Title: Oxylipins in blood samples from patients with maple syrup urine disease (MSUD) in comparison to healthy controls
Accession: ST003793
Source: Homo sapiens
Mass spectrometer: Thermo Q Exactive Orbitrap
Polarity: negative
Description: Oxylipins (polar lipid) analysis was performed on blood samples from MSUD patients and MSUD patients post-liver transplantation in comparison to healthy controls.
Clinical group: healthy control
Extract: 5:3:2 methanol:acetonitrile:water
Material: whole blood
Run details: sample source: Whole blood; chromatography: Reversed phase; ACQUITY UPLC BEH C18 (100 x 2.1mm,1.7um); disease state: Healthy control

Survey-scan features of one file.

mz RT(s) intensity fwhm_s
222.941 38 4.9e5 1
171.077 38 4.3e5 3
225.085 38 4.0e5 1
272.089 38 3.8e5 2
127.050 38 7.8e5 8
398.823 38 5.9e5 2
520.868 38 5.8e5 3
430.962 38 5.4e5 2
464.907 38 5.2e5 2
253.023 38 4.9e5 4
504.895 38 4.4e5 2
458.928 38 3.7e5 3
190.038 38 3.4e5 2
444.954 38 3.2e5 3
506.891 38 3.2e5 2
164.926 38 3.0e5 4
484.911 39 8.3e5 4
460.931 39 6.1e5 4
181.038 39 5.4e5 6
514.861 39 5.4e5 4
420.973 39 5.3e5 4
442.954 39 5.2e5 5
596.798 39 4.1e5 3
414.797 39 3.3e5 2
382.849 39 3.3e5 2
165.066 39 2.4e5 1
656.755 39 2.3e5 2
242.080 39 2.3e5 2
426.980 39 2.0e5 3
558.843 39 5.7e5 3
404.998 39 5.5e5 8
466.939 39 4.9e5 3
580.825 39 3.3e5 3
560.841 39 2.9e5 2
244.877 39 2.8e5 4
476.905 39 7.1e5 3
478.902 39 5.6e5 3
574.817 39 5.6e5 3
556.846 39 5.1e5 3
516.858 39 5.0e5 4
462.928 39 4.9e5 3
654.758 39 4.0e5 2
542.870 39 3.6e5 3
632.776 39 3.6e5 3
572.820 39 3.4e5 4
502.882 39 3.4e5 3
670.731 39 3.4e5 3
540.872 39 3.1e5 3
576.814 39 3.1e5 2
634.774 39 2.7e5 2
534.862 39 2.6e5 2
672.729 39 2.5e5 1
205.962 39 2.4e5 6
302.836 39 2.4e5 3
456.782 39 2.2e5 2
630.778 39 2.2e5 2
143.034 40 4.2e5 6
378.723 40 3.7e5 6
112.922 40 3.4e5 3
237.049 40 3.2e5 5
362.749 40 2.8e5 6
243.958 40 2.4e5 4
590.791 40 2.4e5 2
320.765 40 2.2e5 5
431.141 40 2.2e5 5
324.775 40 2.1e5 2
128.891 40 7.6e5 4
148.949 40 6.2e5 4
458.643 40 6.0e5 4
154.897 40 5.7e5 4
386.708 40 5.3e5 4
268.801 40 5.0e5 4
168.027 40 4.2e5 5
257.934 40 3.8e5 5
206.001 40 3.8e5 5
394.739 40 3.5e5 3
566.528 40 3.4e5 4
181.071 40 3.3e5 4
132.885 40 3.2e5 4
614.451 40 2.9e5 3
150.946 40 2.8e5 4
250.843 40 2.7e5 4
266.817 40 2.5e5 3
360.752 40 2.5e5 5
238.842 40 2.4e5 4
294.804 40 8.3e5 4
336.692 40 8.0e5 4
508.570 40 7.9e5 4
234.848 40 7.5e5 4
372.685 40 7.2e5 4
522.547 40 7.2e5 4
241.960 40 6.7e5 5
656.436 40 6.0e5 4
266.796 40 6.0e5 4
388.659 40 5.9e5 4
540.518 40 5.8e5 4
189.988 40 5.3e5 6
582.503 40 5.2e5 4
218.994 40 5.2e5 5
320.807 40 5.0e5 4
